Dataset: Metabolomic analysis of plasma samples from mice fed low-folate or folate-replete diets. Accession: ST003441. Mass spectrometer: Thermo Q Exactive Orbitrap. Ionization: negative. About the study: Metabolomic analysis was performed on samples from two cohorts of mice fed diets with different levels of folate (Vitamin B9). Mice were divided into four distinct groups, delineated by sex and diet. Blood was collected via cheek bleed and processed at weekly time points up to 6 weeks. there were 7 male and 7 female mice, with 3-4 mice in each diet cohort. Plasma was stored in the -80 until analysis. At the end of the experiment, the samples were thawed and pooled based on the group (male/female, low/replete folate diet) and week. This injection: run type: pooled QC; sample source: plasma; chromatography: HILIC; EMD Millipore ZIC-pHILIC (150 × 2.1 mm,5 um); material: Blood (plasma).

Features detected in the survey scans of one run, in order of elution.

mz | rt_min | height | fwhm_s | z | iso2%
154.916 | 3.69 | 1.7e4 | 8 | - | -
158.914 | 3.69 | 1.6e4 | 17 | - | -
157.915 | 3.69 | 1.6e4 | 12 | - | -
312.973 | 3.69 | 1.5e4 | 13 | - | -
169.018 | 3.71 | 3.1e4 | 23 | - | -
160.915 | 3.71 | 2.8e4 | 12 | - | -
381.906 | 3.71 | 1.8e4 | 80 | - | -
137.987 | 3.71 | 1.8e4 | 28 | - | -
335.136 | 3.71 | 1.6e4 | 17 | - | -
219.165 | 3.71 | 1.5e4 | 7 | - | -
125.900 | 3.73 | 8.2e4 | 66 | - | -
227.998 | 3.73 | 6.0e4 | 13 | - | -
370.870 | 3.73 | 4.6e4 | 63 | - | -
476.840 | 3.73 | 3.3e4 | 52 | - | -
415.877 | 3.73 | 2.9e4 | 53 | - | -
410.043 | 3.73 | 2.8e4 | 163 | - | -
203.998 | 3.73 | 2.3e4 | 13 | - | -
203.003 | 3.73 | 1.9e4 | 8 | - | -
387.070 | 3.73 | 1.8e4 | 23 | - | -
198.078 | 3.73 | 1.7e4 | 41 | - | -
277.185 | 3.73 | 1.6e4 | 22 | - | -
462.855 | 3.75 | 2.7e4 | 176 | - | -
147.067 | 3.75 | 2.7e4 | 33 | - | -
207.140 | 3.75 | 1.5e4 | 15 | - | -
319.900 | 3.77 | 3.2e4 | 104 | - | -
166.047 | 3.77 | 2.6e4 | 34 | - | -
430.837 | 3.77 | 2.1e4 | 57 | - | -
200.952 | 3.77 | 1.9e4 | 42 | - | -
94.030 | 3.77 | 1.6e4 | 13 | - | -
227.166 | 3.77 | 1.5e4 | 23 | - | -
474.844 | 3.79 | 1.2e5 | 86 | - | -
402.889 | 3.79 | 2.6e4 | 168 | - | -
413.880 | 3.79 | 2.1e4 | 71 | - | -
132.930 | 3.79 | 1.6e4 | 66 | - | -
166.062 | 3.81 | 3.0e4 | 18 | - | -
229.120 | 3.81 | 2.3e4 | 27 | - | -
132.057 | 3.81 | 2.3e4 | 30 | - | -
155.002 | 3.81 | 1.7e4 | 14 | - | -
339.201 | 3.81 | 1.6e4 | 73 | - | -
309.102 | 3.81 | 1.5e4 | 11 | - | -
172.106 | 3.83 | 1.8e4 | 56 | - | -
167.837 | 3.83 | 1.7e4 | 41 | - | -
130.051 | 3.83 | 1.6e4 | 48 | - | -
271.120 | 3.83 | 1.5e4 | 6 | - | -
261.044 | 3.87 | 7.7e4 | 22 | - | -
302.929 | 3.87 | 3.6e4 | 229 | - | -
191.083 | 3.87 | 2.8e4 | 22 | - | -
88.004 | 3.87 | 2.0e4 | 196 | - | -
79.957 | 3.89 | 7.8e4 | 130 | - | -
378.033 | 3.89 | 2.7e4 | 19 | - | -
534.810 | 3.89 | 2.1e4 | 52 | - | -
105.056 | 3.89 | 1.7e4 | 20 | - | -
296.115 | 3.89 | 1.6e4 | 11 | - | -
202.019 | 3.91 | 2.2e4 | 10 | - | -
83.025 | 3.91 | 1.9e4 | 62 | - | -
518.851 | 3.93 | 3.7e4 | 205 | - | -
279.907 | 3.93 | 3.7e4 | 163 | - | -
242.962 | 3.93 | 3.7e4 | 194 | - | -
360.878 | 3.95 | 1.8e4 | 63 | - | -
116.072 | 3.95 | 1.7e4 | 85 | - | -
197.155 | 3.95 | 1.5e4 | 8 | - | -
228.206 | 3.97 | 1.9e4 | 134 | - | -
251.079 | 3.97 | 1.6e4 | 12 | - | -
423.091 | 3.99 | 6.6e4 | 13 | - | -
219.940 | 3.99 | 3.4e4 | 97 | - | -
211.920 | 3.99 | 3.1e4 | 16 | - | -
502.848 | 3.99 | 2.3e4 | 121 | - | -
296.878 | 3.99 | 2.3e4 | 169 | - | -
138.988 | 3.99 | 2.1e4 | 190 | - | -
266.152 | 3.99 | 1.9e4 | 28 | - | -
240.144 | 3.99 | 1.9e4 | 99 | - | -
842.561 | 3.99 | 1.9e4 | 22 | - | -
205.868 | 3.99 | 1.7e4 | 92 | - | -
305.177 | 3.99 | 1.6e4 | 28 | - | -
159.030 | 3.99 | 1.6e4 | 10 | - | -
221.937 | 3.99 | 1.6e4 | 18 | - | -
311.114 | 3.99 | 1.5e4 | 12 | - | -
211.992 | 4.01 | 1.0e5 | 17 | - | -
233.985 | 4.01 | 6.3e4 | 14 | - | -
261.150 | 4.01 | 4.6e4 | 235 | - | -
212.017 | 4.01 | 3.9e4 | 13 | - | -
111.045 | 4.01 | 2.7e4 | 327 | - | -
167.837 | 4.01 | 2.2e4 | 17 | - | -
212.020 | 4.01 | 2.1e4 | 7 | - | -
159.103 | 4.01 | 1.8e4 | 39 | - | -
213.002 | 4.03 | 7.8e4 | 17 | - | -
165.056 | 4.03 | 3.5e4 | 24 | - | -
273.977 | 4.03 | 2.7e4 | 13 | - | -
446.995 | 4.03 | 2.5e4 | 10 | - | -
541.923 | 4.03 | 2.4e4 | 14 | - | -
203.869 | 4.03 | 2.2e4 | 100 | - | -
349.003 | 4.03 | 2.0e4 | 12 | - | -
239.130 | 4.03 | 1.7e4 | 7 | - | -
123.045 | 4.03 | 1.6e4 | 42 | - | -
471.010 | 4.03 | 1.6e4 | 72 | - | -
207.140 | 4.03 | 1.5e4 | 18 | - | -
156.952 | 4.03 | 1.5e4 | 12 | - | -
385.969 | 4.05 | 7.4e4 | 16 | - | -
197.959 | 4.05 | 5.9e4 | 383 | - | -
132.046 | 4.05 | 4.8e4 | 17 | - | -
166.062 | 4.05 | 3.0e4 | 12 | - | -
371.067 | 4.05 | 2.4e4 | 215 | - | -
252.088 | 4.05 | 2.1e4 | 34 | - | -
440.874 | 4.07 | 7.4e4 | 230 | - | -
314.888 | 4.07 | 2.4e4 | 253 | - | -
309.901 | 4.07 | 1.9e4 | 12 | - | -
137.098 | 4.07 | 1.5e4 | 22 | - | -
236.911 | 4.07 | 1.5e4 | 48 | - | -
212.011 | 4.09 | 9.4e4 | 16 | - | -
134.048 | 4.09 | 4.0e4 | 170 | - | -
540.832 | 4.09 | 2.9e4 | 136 | - | -
178.055 | 4.09 | 1.9e4 | 100 | - | -
221.151 | 4.09 | 1.6e4 | 5 | - | -
71.014 | 4.09 | 1.6e4 | 24 | - | -
264.944 | 4.11 | 1.8e4 | 47 | - | -
296.764 | 4.11 | 1.6e4 | 10 | - | -
300.911 | 4.13 | 2.3e4 | 122 | - | -
396.837 | 4.13 | 1.6e4 | 5 | - | -
121.066 | 4.13 | 1.6e4 | 13 | - | -
353.001 | 4.15 | 7.5e4 | 17 | - | -
107.050 | 4.15 | 3.7e4 | 22 | - | -
197.155 | 4.15 | 2.1e4 | 42 | - | -
396.043 | 4.15 | 1.8e4 | 19 | - | -
100.004 | 4.15 | 1.6e4 | 13 | - | -
265.164 | 4.15 | 1.5e4 | 19 | - | -
222.078 | 4.17 | 9.9e4 | 24 | - | -
170.834 | 4.17 | 2.1e4 | 70 | - | -
191.108 | 4.17 | 2.0e4 | 176 | - | -
346.064 | 4.17 | 1.9e4 | 25 | - | -
430.979 | 4.17 | 1.8e4 | 16 | - | -
150.056 | 4.19 | 1.6e4 | 33 | - | -
104.044 | 4.21 | 1.9e4 | 13 | - | -
125.097 | 4.21 | 1.8e4 | 78 | - | -
188.093 | 4.24 | 3.2e4 | 53 | - | -
221.119 | 4.24 | 2.0e4 | 190 | - | -
225.077 | 4.24 | 1.9e4 | 93 | - | -
184.969 | 4.24 | 1.5e4 | 23 | - | -
220.937 | 4.26 | 9.2e4 | 380 | - | -
480.866 | 4.26 | 2.0e4 | 142 | - | -
517.854 | 4.26 | 1.7e4 | 45 | - | -
148.907 | 4.28 | 6.9e4 | 11 | - | -
288.058 | 4.28 | 1.6e4 | 22 | - | -
201.114 | 4.30 | 1.6e4 | 33 | - | -
112.041 | 4.32 | 4.7e4 | 35 | - | -
234.933 | 4.32 | 2.1e4 | 57 | - | -
136.052 | 4.32 | 1.9e4 | 16 | - | -
241.966 | 4.32 | 1.7e4 | 52 | - | -
149.098 | 4.32 | 1.7e4 | 59 | - | -
387.142 | 4.32 | 1.5e4 | 24 | - | -
158.083 | 4.34 | 1.9e4 | 24 | - | -
309.102 | 4.34 | 1.6e4 | 13 | - | -
419.012 | 4.36 | 5.0e4 | 166 | - | -
200.003 | 4.36 | 2.6e4 | 16 | - | -
552.820 | 4.36 | 1.7e4 | 13 | - | -
167.054 | 4.38 | 3.3e4 | 87 | - | -
130.096 | 4.38 | 1.5e4 | 16 | - | -
278.929 | 4.40 | 2.2e4 | 147 | - | -
163.041 | 4.40 | 1.7e4 | 10 | - | -
105.056 | 4.40 | 1.7e4 | 12 | - | -
307.167 | 4.40 | 1.6e4 | 11 | - | -
484.837 | 4.40 | 1.5e4 | 15 | - | -
214.019 | 4.42 | 8.6e4 | 16 | - | -
132.057 | 4.42 | 3.2e4 | 22 | - | -
885.555 | 4.42 | 2.0e4 | 45 | - | -
271.228 | 4.44 | 1.7e4 | 41 | - | -
439.877 | 4.46 | 3.1e4 | 197 | - | -
293.116 | 4.46 | 1.7e4 | 25 | - | -
94.030 | 4.46 | 1.5e4 | 48 | - | -
215.104 | 4.48 | 4.3e4 | 30 | - | -
123.045 | 4.50 | 1.5e4 | 16 | - | -
202.109 | 4.52 | 2.2e4 | 17 | - | -
324.911 | 4.52 | 1.6e4 | 34 | - | -
166.047 | 4.54 | 2.6e4 | 65 | - | -
200.093 | 4.54 | 1.9e4 | 45 | - | -
266.152 | 4.54 | 1.9e4 | 29 | - | -
97.041 | 4.54 | 1.7e4 | 31 | - | -
159.103 | 4.54 | 1.5e4 | 22 | - | -
301.932 | 4.56 | 2.1e4 | 130 | - | -
202.073 | 4.56 | 1.9e4 | 18 | - | -
471.010 | 4.56 | 1.6e4 | 42 | - | -
281.903 | 4.58 | 2.5e4 | 240 | - | -
128.072 | 4.58 | 1.5e4 | 11 | - | -
185.013 | 4.60 | 2.5e4 | 17 | - | -
205.868 | 4.60 | 1.5e4 | 49 | - | -
174.078 | 4.62 | 1.2e5 | 24 | - | -
150.002 | 4.62 | 2.8e4 | 372 | - | -
441.873 | 4.62 | 2.5e4 | 184 | - | -
385.166 | 4.62 | 2.3e4 | 14 | - | -
321.896 | 4.62 | 2.0e4 | 192 | - | -
164.083 | 4.62 | 1.6e4 | 72 | - | -
180.067 | 4.62 | 1.6e4 | 49 | - | -
183.067 | 4.62 | 1.6e4 | 7 | - | -
186.519 | 4.62 | 1.6e4 | 16 | - | -
110.976 | 4.64 | 7.0e4 | 14 | - | -
380.906 | 4.64 | 6.5e4 | 202 | - | -
400.056 | 4.64 | 4.5e4 | 24 | - | -
155.002 | 4.64 | 2.4e4 | 42 | - | -
118.051 | 4.64 | 2.0e4 | 24 | - | -
243.099 | 4.64 | 1.6e4 | 13 | - | -
225.150 | 4.64 | 1.6e4 | 18 | - | -
190.052 | 4.64 | 1.5e4 | 27 | - | -
172.041 | 4.66 | 3.1e4 | 24 | - | -
189.005 | 4.66 | 2.6e4 | 19 | - | -
256.156 | 4.66 | 1.9e4 | 10 | - | -
115.071 | 4.68 | 4.7e4 | 16 | - | -
112.052 | 4.70 | 1.1e5 | 18 | - | -
392.070 | 4.70 | 3.0e4 | 25 | - | -
472.974 | 4.70 | 2.5e4 | 19 | - | -
136.052 | 4.70 | 1.6e4 | 16 | - | -
551.958 | 4.70 | 1.5e4 | 16 | - | -
600.801 | 4.70 | 1.5e4 | 27 | - | -
221.031 | 4.72 | 4.9e4 | 19 | - | -
93.002 | 4.72 | 3.9e4 | 30 | - | -
166.062 | 4.72 | 3.1e4 | 48 | - | -
222.992 | 4.72 | 2.7e4 | 16 | - | -
149.046 | 4.72 | 1.7e4 | 14 | - | -
91.040 | 4.72 | 1.7e4 | 13 | - | -
159.030 | 4.72 | 1.6e4 | 12 | - | -
219.187 | 4.74 | 1.6e4 | 50 | - | -
239.130 | 4.74 | 1.6e4 | 6 | - | -
421.009 | 4.76 | 2.1e4 | 131 | - | -
164.984 | 4.78 | 2.8e4 | 183 | - | -
334.028 | 4.78 | 2.3e4 | 17 | - | -
412.826 | 4.78 | 1.5e4 | 8 | - | -
286.913 | 4.80 | 1.6e4 | 18 | - | -
200.952 | 4.80 | 1.5e4 | 21 | - | -
160.062 | 4.82 | 3.7e4 | 24 | - | -
260.130 | 4.82 | 2.2e4 | 218 | - | -
174.056 | 4.82 | 1.6e4 | 10 | - | -
218.997 | 4.86 | 4.1e4 | 14 | - | -
153.056 | 4.86 | 1.5e4 | 17 | - | -
147.067 | 4.88 | 2.5e4 | 28 | - | -
470.010 | 4.90 | 6.4e4 | 330 | - | -
298.047 | 4.90 | 1.8e4 | 6 | - | -
408.142 | 4.94 | 3.1e4 | 14 | - | -
166.062 | 4.94 | 2.8e4 | 8 | - | -
137.941 | 4.96 | 3.6e4 | 110 | - | -
167.054 | 4.96 | 3.2e4 | 37 | - | -
125.025 | 4.96 | 2.0e4 | 100 | - | -
310.029 | 4.96 | 1.7e4 | 18 | - | -
381.906 | 4.96 | 1.7e4 | 19 | - | -
111.020 | 4.98 | 1.3e5 | 23 | - | -
82.954 | 4.98 | 9.6e4 | 12 | - | -
147.046 | 4.98 | 9.2e4 | 19 | - | -
88.041 | 4.98 | 2.8e4 | 164 | - | -
416.015 | 4.98 | 2.8e4 | 20 | - | -
189.078 | 4.98 | 2.4e4 | 11 | - | -
124.052 | 4.98 | 2.3e4 | 117 | - | -
139.015 | 4.98 | 2.2e4 | 41 | - | -
297.154 | 4.98 | 2.0e4 | 60 | - | -
221.151 | 4.98 | 1.9e4 | 23 | - | -
418.169 | 4.98 | 1.8e4 | 13 | - | -
273.884 | 4.98 | 1.8e4 | 22 | - | -
241.109 | 4.98 | 1.6e4 | 29 | - | -
219.165 | 4.98 | 1.6e4 | 20 | - | -
243.063 | 5.00 | 5.9e4 | 19 | - | -
84.951 | 5.00 | 3.4e4 | 12 | - | -
163.041 | 5.00 | 2.5e4 | 23 | - | -
349.065 | 5.00 | 2.0e4 | 22 | - | -
173.096 | 5.02 | 6.8e4 | 19 | - | -
351.134 | 5.02 | 5.9e4 | 17 | - | -
361.161 | 5.02 | 5.4e4 | 14 | - | -
204.065 | 5.02 | 4.4e4 | 22 | - | -
130.051 | 5.02 | 3.7e4 | 39 | - | -
126.905 | 5.02 | 2.0e4 | 186 | - | -
156.076 | 5.04 | 3.8e4 | 18 | - | -
425.014 | 5.06 | 3.7e4 | 19 | - | -
385.188 | 5.06 | 2.1e4 | 19 | - | -
265.045 | 5.06 | 1.8e4 | 14 | - | -
398.005 | 5.06 | 1.6e4 | 17 | - | -
178.055 | 5.06 | 1.6e4 | 29 | - | -
375.161 | 5.08 | 4.6e4 | 23 | - | -
355.017 | 5.08 | 4.1e4 | 20 | - | -
166.062 | 5.08 | 2.9e4 | 8 | - | -
214.092 | 5.08 | 2.0e4 | 17 | - | -
245.078 | 5.10 | 6.5e4 | 18 | - | -
132.930 | 5.10 | 1.6e4 | 23 | - | -
261.114 | 5.12 | 1.8e4 | 19 | - | -
151.077 | 5.12 | 1.8e4 | 30 | - | -
264.001 | 5.14 | 2.0e4 | 13 | - | -
240.144 | 5.14 | 1.8e4 | 62 | - | -
111.009 | 5.14 | 1.6e4 | 24 | - | -
173.082 | 5.16 | 2.0e4 | 40 | - | -
317.018 | 5.16 | 1.9e4 | 11 | - | -
271.228 | 5.16 | 1.6e4 | 37 | - | -
295.229 | 5.16 | 1.6e4 | 36 | - | -
114.056 | 5.18 | 1.7e4 | 112 | - | -
158.083 | 5.20 | 6.0e4 | 24 | - | -
266.152 | 5.20 | 1.7e4 | 42 | - | -
135.067 | 5.22 | 3.0e4 | 17 | - | -
371.869 | 5.22 | 2.2e4 | 24 | - | -
123.045 | 5.22 | 2.1e4 | 42 | - | -
136.937 | 5.22 | 1.5e4 | 11 | - | -
132.057 | 5.24 | 2.9e4 | 14 | - | -
180.104 | 5.24 | 2.1e4 | 57 | - | -
551.958 | 5.24 | 1.8e4 | 23 | - | -
239.041 | 5.24 | 1.8e4 | 12 | - | -
159.030 | 5.24 | 1.8e4 | 31 | - | -
116.072 | 5.24 | 1.7e4 | 22 | - | -
328.926 | 5.24 | 1.7e4 | 13 | - | -
201.114 | 5.26 | 1.5e4 | 25 | - | -
240.125 | 5.28 | 1.5e4 | 13 | - | -
269.067 | 5.30 | 6.3e4 | 19 | - | -
215.129 | 5.30 | 1.8e4 | 24 | - | -
172.107 | 5.30 | 1.7e4 | 13 | - | -
140.036 | 5.30 | 1.5e4 | 37 | - | -
414.877 | 5.32 | 1.0e5 | 102 | - | -
91.040 | 5.32 | 7.2e4 | 16 | - | -
398.862 | 5.32 | 3.7e4 | 101 | - | -
247.138 | 5.32 | 2.7e4 | 203 | - | -
379.910 | 5.34 | 3.1e4 | 199 | - | -
534.810 | 5.34 | 3.1e4 | 67 | - | -
135.032 | 5.34 | 2.9e4 | 16 | - | -
94.984 | 5.34 | 2.9e4 | 29 | - | -
117.037 | 5.34 | 2.3e4 | 12 | - | -
226.084 | 5.34 | 1.9e4 | 14 | - | -
135.945 | 5.36 | 8.2e4 | 204 | - | -
397.866 | 5.36 | 5.9e4 | 52 | - | -
286.913 | 5.36 | 2.0e4 | 36 | - | -
127.015 | 5.36 | 2.0e4 | 19 | - | -
517.854 | 5.36 | 1.7e4 | 25 | - | -
104.044 | 5.36 | 1.5e4 | 16 | - | -
263.024 | 5.38 | 2.7e4 | 16 | - | -
244.120 | 5.38 | 1.9e4 | 41 | - | -
421.042 | 5.38 | 1.6e4 | 19 | - | -
145.087 | 5.38 | 1.5e4 | 12 | - | -
253.120 | 5.40 | 3.2e4 | 23 | - | -
133.051 | 5.40 | 2.2e4 | 16 | - | -
296.764 | 5.40 | 2.0e4 | 63 | - | -
420.171 | 5.40 | 1.6e4 | 16 | - | -
189.078 | 5.40 | 1.5e4 | 16 | - | -
191.108 | 5.40 | 1.5e4 | 13 | - | -
125.900 | 5.42 | 1.0e5 | 60 | - | -
395.870 | 5.42 | 4.8e4 | 99 | - | -
412.825 | 5.42 | 2.5e4 | 27 | - | -
210.932 | 5.42 | 1.8e4 | 21 | - | -
168.031 | 5.42 | 1.7e4 | 11 | - | -
239.130 | 5.42 | 1.7e4 | 8 | - | -
473.847 | 5.44 | 4.5e4 | 37 | - | -
552.821 | 5.44 | 2.2e4 | 21 | - | -
468.144 | 5.44 | 1.9e4 | 66 | - | -
312.973 | 5.44 | 1.8e4 | 58 | - | -
316.141 | 5.44 | 1.5e4 | 7 | - | -
562.815 | 5.46 | 1.7e4 | 12 | - | -
166.049 | 5.48 | 2.1e4 | 21 | - | -
381.906 | 5.48 | 1.8e4 | 24 | - | -
185.869 | 5.48 | 1.7e4 | 25 | - | -
387.999 | 5.50 | 2.3e4 | 241 | - | -
205.868 | 5.50 | 1.9e4 | 11 | - | -
114.056 | 5.52 | 2.0e4 | 44 | - | -
202.109 | 5.52 | 1.8e4 | 11 | - | -
121.041 | 5.52 | 1.6e4 | 11 | - | -
381.044 | 5.54 | 1.9e4 | 16 | - | -
339.201 | 5.54 | 1.8e4 | 90 | - | -
192.104 | 5.54 | 1.7e4 | 12 | - | -
166.047 | 5.56 | 2.8e4 | 49 | - | -
484.880 | 5.56 | 2.7e4 | 140 | - | -
207.140 | 5.56 | 1.9e4 | 28 | - | -
279.164 | 5.58 | 3.9e4 | 63 | - | -
207.078 | 5.58 | 2.8e4 | 24 | - | -
271.120 | 5.58 | 1.7e4 | 27 | - | -
160.062 | 5.60 | 7.9e4 | 19 | - | -
122.073 | 5.60 | 2.6e4 | 271 | - | -
416.874 | 5.60 | 2.5e4 | 99 | - | -
99.020 | 5.60 | 2.3e4 | 54 | - | -
317.052 | 5.60 | 2.2e4 | 13 | - | -
154.051 | 5.60 | 2.1e4 | 48 | - | -
151.052 | 5.60 | 1.9e4 | 31 | - | -
187.108 | 5.60 | 1.8e4 | 11 | - | -
196.867 | 5.62 | 1.2e5 | 361 | - | -
338.896 | 5.62 | 6.8e4 | 60 | - | -
225.797 | 5.62 | 5.1e4 | 18 | - | -
93.019 | 5.62 | 2.2e4 | 25 | - | -
471.010 | 5.62 | 1.6e4 | 33 | - | -
125.900 | 5.64 | 1.1e5 | 10 | - | -
320.896 | 5.64 | 9.9e4 | 374 | - | -
280.237 | 5.64 | 2.6e4 | 47 | - | -
413.880 | 5.64 | 2.5e4 | 55 | - | -
237.006 | 5.64 | 2.4e4 | 9 | - | -
241.072 | 5.64 | 2.2e4 | 69 | - | -
184.968 | 5.64 | 2.1e4 | 31 | - | -
103.015 | 5.64 | 2.0e4 | 12 | - | -
155.035 | 5.64 | 1.8e4 | 23 | - | -
352.859 | 5.64 | 1.7e4 | 35 | - | -
283.165 | 5.66 | 1.2e5 | 15 | - | -
335.903 | 5.66 | 1.2e5 | 231 | - | -
212.835 | 5.66 | 1.1e5 | 242 | - | -
107.934 | 5.66 | 1.1e5 | 407 | - | -
452.927 | 5.66 | 3.1e4 | 13 | - | -
415.876 | 5.66 | 3.0e4 | 46 | - | -
350.861 | 5.66 | 2.8e4 | 24 | - | -
504.908 | 5.66 | 2.5e4 | 9 | - | -
150.056 | 5.66 | 2.0e4 | 44 | - | -
114.902 | 5.66 | 1.8e4 | 82 | - | -
275.093 | 5.66 | 1.8e4 | 7 | - | -
192.912 | 5.66 | 1.5e4 | 10 | - | -
276.045 | 5.66 | 1.5e4 | 11 | - | -
194.869 | 5.68 | 1.4e5 | 313 | - | -
272.973 | 5.68 | 1.3e5 | 15 | - | -
365.968 | 5.68 | 7.0e4 | 15 | - | -
